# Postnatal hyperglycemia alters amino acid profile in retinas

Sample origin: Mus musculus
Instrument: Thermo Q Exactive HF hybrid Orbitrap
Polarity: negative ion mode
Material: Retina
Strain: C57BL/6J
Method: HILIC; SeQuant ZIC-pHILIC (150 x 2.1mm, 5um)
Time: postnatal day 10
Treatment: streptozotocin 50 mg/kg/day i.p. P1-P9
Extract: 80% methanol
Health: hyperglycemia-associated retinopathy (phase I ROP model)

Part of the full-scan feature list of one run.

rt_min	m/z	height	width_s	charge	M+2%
5.75	173.9565	2.3e4	31	-	-
5.75	200.0014	2.1e4	14	-	-
5.75	232.9241	2.0e4	33	-	-
5.75	174.9537	1.7e4	25	-	-
5.77	176.0377	5.2e4	21	-	-
5.77	75.0075	5.2e4	43	-	-
5.77	154.9462	3.4e4	26	-	-
5.80	235.0753	4.2e4	21	-	-
5.80	220.0391	3.3e4	17	-	-
5.82	135.0298	2.2e4	7	-	-
5.82	185.0823	1.7e4	15	-	-
5.84	106.0198	3.8e4	12	-	-
5.84	217.1187	1.8e4	27	-	-
5.86	155.0451	6.9e4	22	-	-
5.86	305.9773	6.5e4	16	-	-
5.86	153.9933	5.1e4	20	-	-
5.86	273.0160	1.8e4	21	-	-
5.89	287.0139	3.5e4	15	-	-
5.89	187.0616	3.1e4	18	-	-
5.89	211.0151	3.1e4	22	-	-
5.89	215.9940	2.8e4	19	-	-
5.89	173.0460	2.2e4	15	-	-
5.89	232.9972	1.8e4	22	-	-
5.91	193.9860	3.7e4	22	-	-
5.91	259.9583	2.9e4	20	-	-
5.94	136.0184	1.4e5	18	-	-
5.96	131.0702	6.6e4	26	-	-
5.96	408.1442	2.5e4	16	-	-
5.96	351.1228	1.9e4	13	-	-
5.98	185.0823	2.0e4	15	-	-
6.00	187.0617	3.3e4	14	-	-
6.04	281.0986	8.5e4	22	-	-
6.04	218.1599	4.6e4	25	-	-
6.04	218.0438	4.5e4	12	-	-
6.04	121.0283	3.0e4	24	-	-
6.04	223.0753	2.5e4	28	-	-
6.04	161.0080	2.2e4	26	-	-
6.07	110.9745	1.3e5	13	-	-
6.07	71.0126	1.1e5	20	-	-
6.07	309.1122	9.4e4	24	-	-
6.07	392.0685	7.0e4	24	-	-
6.07	236.0922	5.4e4	21	1	-
6.07	195.0324	3.8e4	20	-	-
6.07	322.0767	3.5e4	21	-	-
6.07	237.0544	2.2e4	21	-	-
6.07	267.0666	2.0e4	10	-	-
6.09	241.0880	2.3e4	21	-	-
6.09	210.9853	1.9e4	28	-	-
6.09	94.9964	1.8e4	17	-	-
6.09	254.0795	1.7e4	21	-	-
6.11	262.0669	8.9e4	22	-	-
6.11	146.0811	5.9e4	21	-	-
6.11	106.0599	3.5e4	17	-	-
6.11	221.0925	2.0e4	18	-	-
6.11	94.9630	1.7e4	7	-	-
6.11	221.0294	1.7e4	18	-	-
6.13	134.0739	1.9e4	20	-	-
6.15	218.0433	4.2e4	12	-	-
6.15	144.0290	4.0e4	18	-	-
6.15	459.1959	2.6e4	16	-	-
6.15	346.0493	2.5e4	22	-	-
6.15	219.0999	1.9e4	27	-	-
6.15	112.9627	1.8e4	22	-	-
6.17	274.1116	6.8e4	29	-	-
6.17	188.0553	6.2e4	18	-	-
6.17	218.0452	4.6e4	14	-	-
6.17	343.1177	4.0e4	14	-	-
6.17	106.0204	3.9e4	27	-	-
6.17	197.0419	3.7e4	17	-	-
6.20	110.9568	1.0e5	13	-	-
6.20	135.0429	2.6e4	14	-	-
6.22	117.0545	5.1e4	34	-	-
6.22	196.1334	2.6e4	24	-	-
6.22	174.0550	2.3e4	14	-	-
6.24	133.0508	1.5e5	8	-	-
6.24	119.9935	1.7e4	68	-	-
6.26	385.1286	3.6e4	11	-	-
6.26	106.0197	3.2e4	18	-	-
6.28	301.0721	5.3e4	12	-	-
6.28	302.0645	3.6e4	11	-	-
6.28	215.1282	3.6e4	25	-	-
6.28	124.9997	2.9e4	17	-	-
6.28	251.0780	1.8e4	23	-	-
6.28	316.1046	1.7e4	12	-	-
6.31	218.0078	4.3e4	9	-	-
6.31	165.9775	2.7e4	19	-	-
6.31	134.9719	2.4e4	50	-	-
6.33	148.0062	5.2e4	19	-	-
6.33	106.0593	4.2e4	12	-	-
6.33	181.0931	2.7e4	8	-	-
6.33	104.0242	2.6e4	11	-	-
6.35	227.9917	4.0e4	12	-	-
6.35	339.9828	4.0e4	12	-	-
6.35	256.9189	3.1e4	11	-	-
6.35	243.0246	2.4e4	15	-	-
6.35	355.0158	1.9e4	13	-	-
6.35	462.1729	1.8e4	13	-	-
6.37	133.0507	1.5e5	7	-	-
6.37	164.0567	1.1e5	18	-	-
6.37	187.9989	1.0e5	14	-	-
